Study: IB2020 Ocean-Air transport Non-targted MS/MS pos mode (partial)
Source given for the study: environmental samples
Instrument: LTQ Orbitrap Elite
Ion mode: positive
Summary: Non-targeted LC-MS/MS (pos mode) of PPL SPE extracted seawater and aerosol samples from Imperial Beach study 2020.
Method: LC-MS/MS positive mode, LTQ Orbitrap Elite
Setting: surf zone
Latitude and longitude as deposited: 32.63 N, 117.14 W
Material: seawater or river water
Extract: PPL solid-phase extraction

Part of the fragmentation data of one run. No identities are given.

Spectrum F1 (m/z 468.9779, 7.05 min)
ProductMz | 169.013 | 174.067 | 175.075 | 186.015 | 300.971 | 324.061 | 326.950 | 342.072 | 468.976
relative abundance | 5 | 12 | 5 | 2 | 1 | 1 | 1 | 1 | 100

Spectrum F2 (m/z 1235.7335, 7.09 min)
ProductMz | 78.030 | 92.097 | 112.841 | 123.053 | 155.075 | 160.181 | 160.193 | 168.073 | 248.170 | 506.162 | 533.284 | 551.305 | 552.303 | 591.327 | 609.342 | 610.347 | 649.368 | 667.384 | 668.384 | 672.302 | 707.402 | 725.427 | 813.541 | 892.701 | 1151.336 | 1154.149 | 1235.726
relative abundance | 5 | 5 | 6 | 5 | 5 | 5 | 6 | 6 | 6 | 6 | 6 | 26 | 9 | 13 | 45 | 12 | 15 | 29 | 12 | 7 | 9 | 10 | 7 | 7 | 6 | 6 | 100

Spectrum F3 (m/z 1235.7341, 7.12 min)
ProductMz | 97.053 | 104.851 | 105.021 | 118.061 | 144.960 | 175.892 | 180.964 | 258.883 | 315.170 | 376.128 | 509.203 | 551.300 | 552.295 | 555.765 | 591.326 | 592.332 | 609.340 | 610.338 | 649.365 | 667.382 | 668.372 | 707.404 | 725.415 | 731.543 | 734.100 | 738.877 | 928.506 | 1235.730
relative abundance | 6 | 6 | 5 | 6 | 9 | 6 | 6 | 6 | 6 | 6 | 5 | 30 | 12 | 6 | 13 | 6 | 37 | 9 | 20 | 28 | 10 | 12 | 13 | 6 | 6 | 5 | 5 | 100

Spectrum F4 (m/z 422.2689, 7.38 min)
ProductMz | 96.080 | 273.184 | 286.026 | 318.052 | 346.083 | 348.063 | 354.239 | 362.152 | 376.057 | 390.221 | 422.268
relative abundance | 1 | 1 | 27 | 14 | 2 | 1 | 1 | 1 | 3 | 1 | 100

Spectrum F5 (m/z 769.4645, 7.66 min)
ProductMz | 229.262 | 656.403 | 673.415 | 674.418 | 691.431 | 692.434 | 693.430 | 709.440 | 710.444 | 711.439 | 751.453 | 752.455 | 769.462
relative abundance | 1 | 1 | 3 | 2 | 12 | 9 | 1 | 39 | 37 | 2 | 7 | 5 | 100

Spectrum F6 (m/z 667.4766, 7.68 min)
ProductMz | 68.037 | 91.054 | 135.081 | 141.090 | 144.092 | 174.135 | 176.841 | 177.125 | 210.141 | 221.937 | 234.112 | 288.235 | 351.899 | 357.175 | 385.251 | 385.696 | 452.418 | 463.370 | 523.503 | 536.756 | 577.738 | 647.224 | 667.467
relative abundance | 9 | 6 | 6 | 6 | 6 | 7 | 7 | 6 | 6 | 6 | 7 | 6 | 7 | 6 | 6 | 5 | 5 | 10 | 6 | 6 | 5 | 6 | 100

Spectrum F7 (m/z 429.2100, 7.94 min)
ProductMz | 213.073 | 257.063 | 276.267 | 297.092 | 327.104 | 385.147 | 411.208 | 429.208
relative abundance | 4 | 3 | 1 | 1 | 2 | 1 | 1 | 100

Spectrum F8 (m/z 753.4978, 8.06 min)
ProductMz | 301.159 | 753.494
relative abundance | 1 | 100

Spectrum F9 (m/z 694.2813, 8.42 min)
ProductMz | 86.096 | 104.107 | 131.086 | 184.072 | 192.123 | 566.368
relative abundance | 4 | 4 | 2 | 13 | 3 | 100

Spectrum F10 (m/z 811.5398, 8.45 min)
ProductMz | 184.073 | 442.901 | 811.536
relative abundance | 1 | 1 | 100

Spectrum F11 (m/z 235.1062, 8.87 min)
ProductMz | 111.053 | 151.039 | 152.042 | 235.106
relative abundance | 23 | 57 | 2 | 100

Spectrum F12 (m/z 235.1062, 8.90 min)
ProductMz | 111.053 | 151.039 | 235.106
relative abundance | 17 | 46 | 100

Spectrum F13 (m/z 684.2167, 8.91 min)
ProductMz | 132.102 | 184.073 | 333.175 | 346.184 | 373.207 | 386.216 | 518.347 | 520.325 | 522.341 | 556.299
relative abundance | 3 | 13 | 2 | 7 | 4 | 3 | 13 | 100 | 28 | 6

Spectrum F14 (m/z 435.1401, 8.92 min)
ProductMz | 123.081 | 135.117 | 179.106 | 243.047 | 257.062 | 308.198 | 355.281 | 369.081 | 371.100 | 389.107 | 394.112 | 407.118 | 412.123 | 430.134 | 435.139
relative abundance | 2 | 2 | 3 | 5 | 5 | 2 | 11 | 2 | 2 | 13 | 12 | 54 | 100 | 83 | 23

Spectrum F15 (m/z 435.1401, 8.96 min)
ProductMz | 243.046 | 257.062 | 265.142 | 355.281 | 369.080 | 371.097 | 389.107 | 394.111 | 407.118 | 412.123 | 417.278 | 430.134 | 435.140
relative abundance | 3 | 3 | 2 | 12 | 2 | 2 | 15 | 13 | 57 | 100 | 3 | 82 | 20

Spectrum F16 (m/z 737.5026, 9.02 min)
ProductMz | 184.073 | 737.500
relative abundance | 1 | 100

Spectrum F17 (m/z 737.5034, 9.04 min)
ProductMz | 737.500
relative abundance | 100

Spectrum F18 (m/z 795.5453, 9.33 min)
ProductMz | 124.999 | 169.026 | 184.072 | 209.145 | 795.542
relative abundance | 1 | 1 | 1 | 1 | 100

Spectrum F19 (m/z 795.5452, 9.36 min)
ProductMz | 125.000 | 169.026 | 184.074 | 209.150 | 227.201 | 795.541
relative abundance | 2 | 1 | 1 | 1 | 1 | 100

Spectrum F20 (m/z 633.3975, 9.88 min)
ProductMz | 71.076 | 71.918 | 108.995 | 114.850 | 134.021 | 207.794 | 220.267 | 266.705 | 531.386 | 556.445
relative abundance | 29 | 31 | 35 | 36 | 34 | 33 | 31 | 34 | 100 | 36

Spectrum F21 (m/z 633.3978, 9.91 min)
ProductMz | 61.064 | 64.048 | 65.987 | 93.052 | 168.050 | 192.825 | 322.862 | 333.022 | 400.449 | 406.680 | 449.079 | 470.506 | 494.864 | 494.929 | 509.312 | 531.383 | 561.399 | 593.012 | 601.450
relative abundance | 17 | 20 | 17 | 19 | 18 | 23 | 21 | 21 | 20 | 21 | 22 | 20 | 19 | 21 | 18 | 100 | 23 | 22 | 20

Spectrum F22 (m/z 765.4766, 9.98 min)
ProductMz | 55.006 | 56.002 | 63.914 | 89.942 | 101.009 | 108.145 | 124.999 | 133.085 | 169.026 | 173.923 | 202.924 | 215.933 | 216.934 | 246.221 | 303.136 | 323.741 | 353.664 | 430.479 | 663.464 | 708.485
relative abundance | 20 | 18 | 21 | 21 | 20 | 21 | 100 | 32 | 74 | 25 | 21 | 22 | 20 | 21 | 35 | 21 | 21 | 19 | 94 | 25

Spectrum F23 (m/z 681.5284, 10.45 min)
ProductMz | 455.161 | 585.426 | 603.441 | 681.525
relative abundance | 1 | 1 | 1 | 100

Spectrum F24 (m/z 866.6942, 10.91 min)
ProductMz | 54.085 | 54.938 | 75.013 | 88.935 | 88.988 | 89.060 | 128.932 | 128.941 | 133.086 | 170.109 | 227.200 | 241.216 | 255.231 | 269.246 | 283.262 | 285.115 | 297.277 | 311.294 | 340.005 | 349.167 | 400.798 | 455.332 | 785.620 | 786.636
relative abundance | 5 | 6 | 6 | 5 | 5 | 13 | 5 | 5 | 5 | 5 | 100 | 45 | 51 | 35 | 65 | 6 | 44 | 18 | 9 | 6 | 5 | 15 | 23 | 27

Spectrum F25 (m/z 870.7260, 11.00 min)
ProductMz | 58.005 | 58.083 | 63.895 | 69.969 | 92.074 | 108.868 | 133.000 | 166.936 | 183.825 | 191.215 | 221.018 | 303.790 | 316.997 | 331.902 | 349.772 | 405.829 | 418.934 | 459.113 | 522.756 | 556.490 | 612.832 | 710.641 | 750.676
relative abundance | 78 | 65 | 62 | 79 | 71 | 74 | 66 | 76 | 79 | 66 | 89 | 77 | 77 | 70 | 81 | 83 | 87 | 78 | 74 | 82 | 72 | 100 | 77

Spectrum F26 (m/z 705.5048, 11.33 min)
ProductMz | 323.085 | 324.090 | 381.294 | 443.333 | 444.337 | 523.299 | 524.302 | 705.500
relative abundance | 27 | 3 | 2 | 45 | 11 | 100 | 25 | 17

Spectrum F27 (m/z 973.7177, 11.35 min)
ProductMz | 53.065 | 65.059 | 73.915 | 104.139 | 157.826 | 183.935 | 213.829 | 263.147 | 331.401 | 455.409 | 559.987 | 756.530 | 792.556 | 967.153 | 973.711
relative abundance | 1 | 1 | 1 | 1 | 1 | 1 | 1 | 1 | 1 | 1 | 1 | 1 | 1 | 1 | 100

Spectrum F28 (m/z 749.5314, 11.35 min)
ProductMz | 279.059 | 323.085 | 367.112 | 385.177 | 386.181 | 399.307 | 425.323 | 487.359 | 488.363 | 549.315 | 567.325 | 568.328 | 749.528
relative abundance | 3 | 6 | 55 | 22 | 21 | 3 | 6 | 90 | 6 | 5 | 100 | 7 | 34

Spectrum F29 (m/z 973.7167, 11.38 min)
ProductMz | 82.004 | 86.026 | 88.065 | 104.093 | 161.852 | 162.956 | 166.136 | 183.867 | 193.809 | 227.200 | 228.203 | 383.166 | 447.676 | 649.423 | 772.531 | 791.540 | 792.543 | 828.463 | 928.575 | 973.712
relative abundance | 1 | 1 | 1 | 1 | 1 | 1 | 1 | 1 | 1 | 3 | 1 | 1 | 1 | 1 | 1 | 2 | 1 | 1 | 1 | 100

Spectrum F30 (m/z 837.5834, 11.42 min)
ProductMz | 227.200 | 279.059 | 311.294 | 323.086 | 367.111 | 399.308 | 411.137 | 443.333 | 455.163 | 456.167 | 469.347 | 487.357 | 513.373 | 514.377 | 531.381 | 549.312 | 575.411 | 576.414 | 637.365 | 638.372 | 655.377 | 656.381 | 837.579
relative abundance | 10 | 3 | 4 | 9 | 11 | 2 | 5 | 5 | 47 | 4 | 2 | 4 | 11 | 2 | 2 | 3 | 100 | 24 | 10 | 3 | 53 | 12 | 46

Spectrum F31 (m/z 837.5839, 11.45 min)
ProductMz | 227.200 | 279.058 | 323.086 | 367.112 | 411.137 | 443.336 | 455.164 | 456.166 | 487.361 | 513.374 | 514.378 | 549.317 | 557.400 | 575.411 | 576.415 | 612.464 | 637.370 | 638.373 | 655.377 | 656.380 | 837.580
relative abundance | 5 | 3 | 10 | 10 | 5 | 4 | 50 | 10 | 3 | 13 | 4 | 3 | 3 | 100 | 35 | 4 | 9 | 4 | 54 | 19 | 54

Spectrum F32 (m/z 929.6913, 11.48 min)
ProductMz | 56.910 | 57.039 | 62.063 | 94.980 | 148.156 | 150.973 | 198.973 | 205.263 | 218.123 | 283.849 | 376.906 | 649.055 | 858.607 | 863.009 | 929.691
relative abundance | 8 | 8 | 8 | 8 | 9 | 9 | 9 | 9 | 10 | 9 | 10 | 9 | 16 | 9 | 100

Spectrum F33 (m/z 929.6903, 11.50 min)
ProductMz | 63.024 | 114.946 | 172.886 | 172.962 | 175.045 | 183.903 | 290.074 | 448.095 | 457.129 | 472.335 | 594.941 | 703.445 | 720.434 | 754.195 | 778.091 | 808.978 | 929.687
relative abundance | 3 | 3 | 3 | 3 | 3 | 3 | 3 | 3 | 3 | 3 | 3 | 3 | 3 | 4 | 3 | 3 | 100

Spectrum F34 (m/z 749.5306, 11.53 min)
ProductMz | 227.200 | 323.087 | 367.111 | 368.115 | 385.176 | 386.180 | 399.305 | 425.324 | 443.331 | 487.359 | 488.362 | 549.315 | 550.319 | 567.324 | 568.328 | 749.528
relative abundance | 12 | 5 | 64 | 11 | 12 | 13 | 4 | 5 | 3 | 82 | 39 | 5 | 2 | 100 | 46 | 38

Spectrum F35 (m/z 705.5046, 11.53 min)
ProductMz | 323.086 | 324.088 | 443.333 | 444.336 | 505.292 | 523.299 | 524.302 | 705.497
relative abundance | 24 | 3 | 40 | 9 | 2 | 100 | 26 | 24

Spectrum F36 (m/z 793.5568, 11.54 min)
ProductMz | 227.200 | 279.059 | 323.085 | 367.111 | 399.309 | 411.138 | 412.141 | 443.333 | 469.348 | 470.351 | 505.291 | 513.376 | 531.385 | 532.388 | 593.340 | 594.347 | 611.351 | 612.355 | 793.553
relative abundance | 4 | 3 | 7 | 6 | 3 | 47 | 8 | 3 | 7 | 3 | 3 | 2 | 100 | 30 | 7 | 2 | 62 | 21 | 40

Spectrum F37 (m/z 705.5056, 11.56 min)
ProductMz | 144.102 | 323.085 | 443.332 | 444.332 | 456.366 | 474.374 | 505.286 | 523.298 | 524.302
relative abundance | 2 | 24 | 41 | 6 | 3 | 2 | 3 | 100 | 16

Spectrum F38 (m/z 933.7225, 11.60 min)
ProductMz | 64.977 | 69.970 | 84.020 | 103.094 | 119.051 | 171.219 | 182.921 | 227.199 | 234.863 | 235.001 | 259.197 | 276.241 | 281.937 | 282.867 | 311.291 | 323.258 | 338.867 | 360.158 | 393.141 | 469.808 | 523.101 | 537.479 | 609.409 | 753.495 | 933.718
relative abundance | 1 | 1 | 1 | 1 | 1 | 1 | 1 | 2 | 1 | 1 | 1 | 1 | 1 | 1 | 1 | 1 | 1 | 1 | 1 | 1 | 1 | 1 | 1 | 2 | 100

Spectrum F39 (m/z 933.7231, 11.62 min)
ProductMz | 77.920 | 97.127 | 104.034 | 107.907 | 126.945 | 145.835 | 153.197 | 155.176 | 189.800 | 227.201 | 229.102 | 257.200 | 272.928 | 311.293 | 345.677 | 356.071 | 369.367 | 372.357 | 497.112 | 617.913 | 754.721 | 796.248 | 797.565 | 802.707 | 873.477 | 877.069 | 933.719
relative abundance | 1 | 1 | 1 | 1 | 1 | 1 | 1 | 1 | 1 | 1 | 1 | 1 | 1 | 1 | 1 | 1 | 1 | 1 | 1 | 1 | 1 | 1 | 1 | 1 | 1 | 1 | 100

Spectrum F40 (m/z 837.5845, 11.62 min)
ProductMz | 227.201 | 279.059 | 323.086 | 367.111 | 373.233 | 399.308 | 411.137 | 443.331 | 455.164 | 456.168 | 487.356 | 513.374 | 514.376 | 549.311 | 557.392 | 575.411 | 576.414 | 612.466 | 637.369 | 638.361 | 655.377 | 656.382 | 837.579
relative abundance | 4 | 2 | 8 | 9 | 3 | 2 | 5 | 3 | 49 | 9 | 2 | 10 | 3 | 4 | 2 | 100 | 31 | 13 | 10 | 3 | 54 | 17 | 55

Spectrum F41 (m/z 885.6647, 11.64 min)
ProductMz | 885.661 | 885.807 | 885.876
relative abundance | 100 | 4 | 4

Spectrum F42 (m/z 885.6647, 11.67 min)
ProductMz | 885.661 | 885.876
relative abundance | 100 | 3

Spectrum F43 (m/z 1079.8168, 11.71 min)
ProductMz | 66.093 | 66.939 | 70.016 | 73.898 | 122.088 | 203.928 | 295.058 | 420.838 | 487.316 | 543.130 | 556.727 | 558.157 | 662.003 | 682.831 | 763.252 | 771.113 | 847.693 | 985.878 | 988.220 | 1064.946 | 1079.812
relative abundance | 1 | 1 | 1 | 1 | 1 | 1 | 1 | 1 | 1 | 1 | 1 | 1 | 1 | 1 | 1 | 1 | 1 | 1 | 1 | 1 | 100

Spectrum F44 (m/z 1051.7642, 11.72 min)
ProductMz | 50.065 | 84.014 | 123.133 | 161.039 | 283.264 | 285.986 | 307.262 | 339.363 | 450.224 | 492.872 | 641.653 | 819.221 | 943.149 | 945.076 | 1051.759
relative abundance | 1 | 1 | 1 | 1 | 2 | 1 | 1 | 1 | 1 | 1 | 1 | 1 | 1 | 1 | 100

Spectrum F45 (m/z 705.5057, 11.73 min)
ProductMz | 323.086 | 443.333 | 444.336 | 448.305 | 474.377 | 505.286 | 523.299 | 524.300 | 705.499
relative abundance | 22 | 37 | 3 | 3 | 2 | 3 | 100 | 9 | 27

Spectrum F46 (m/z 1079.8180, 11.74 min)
ProductMz | 53.067 | 58.090 | 83.077 | 101.943 | 120.012 | 132.821 | 178.150 | 199.243 | 205.945 | 240.999 | 347.949 | 425.938 | 576.377 | 583.494 | 624.599 | 893.663 | 1079.812
relative abundance | 1 | 1 | 1 | 1 | 1 | 1 | 1 | 1 | 1 | 1 | 1 | 1 | 1 | 1 | 1 | 1 | 100

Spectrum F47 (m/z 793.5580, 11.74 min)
ProductMz | 279.058 | 323.086 | 367.111 | 399.308 | 411.138 | 412.141 | 443.335 | 469.348 | 470.352 | 505.286 | 513.376 | 531.385 | 532.388 | 593.340 | 594.342 | 611.351 | 612.354 | 793.553
relative abundance | 2 | 6 | 5 | 2 | 50 | 7 | 3 | 8 | 2 | 2 | 2 | 100 | 29 | 7 | 3 | 67 | 21 | 51

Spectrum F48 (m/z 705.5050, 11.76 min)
ProductMz | 63.029 | 92.857 | 96.012 | 96.999 | 105.868 | 133.987 | 162.875 | 209.155 | 224.227 | 246.083 | 291.805 | 323.087 | 324.090 | 351.692 | 351.773 | 354.719 | 356.111 | 381.299 | 443.333 | 474.379 | 523.299 | 524.302 | 624.962 | 644.362 | 705.501
relative abundance | 3 | 3 | 3 | 3 | 2 | 3 | 3 | 3 | 3 | 3 | 3 | 26 | 3 | 3 | 4 | 3 | 3 | 3 | 50 | 6 | 100 | 5 | 5 | 3 | 46

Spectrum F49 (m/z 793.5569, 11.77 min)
ProductMz | 323.086 | 367.111 | 399.304 | 411.137 | 412.140 | 443.332 | 469.348 | 470.349 | 513.374 | 531.384 | 532.388 | 593.339 | 594.342 | 611.350 | 612.354 | 793.553
relative abundance | 7 | 6 | 2 | 50 | 8 | 3 | 8 | 2 | 2 | 100 | 35 | 8 | 2 | 66 | 20 | 39

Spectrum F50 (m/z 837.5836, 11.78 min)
ProductMz | 61.018 | 148.036 | 227.200 | 228.203 | 255.233 | 273.780 | 276.832 | 283.262 | 284.266 | 311.293 | 312.296 | 323.087 | 330.756 | 367.109 | 388.755 | 411.137 | 443.333 | 455.163 | 456.165 | 513.376 | 549.310 | 575.410 | 576.407 | 612.380 | 637.366 | 655.377 | 776.045 | 837.578
relative abundance | 4 | 2 | 85 | 17 | 3 | 3 | 3 | 5 | 3 | 79 | 24 | 10 | 3 | 10 | 2 | 5 | 5 | 44 | 3 | 12 | 5 | 100 | 5 | 3 | 10 | 49 | 2 | 70

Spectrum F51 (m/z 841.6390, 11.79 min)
ProductMz | 841.634 | 841.770 | 841.834
relative abundance | 100 | 3 | 3
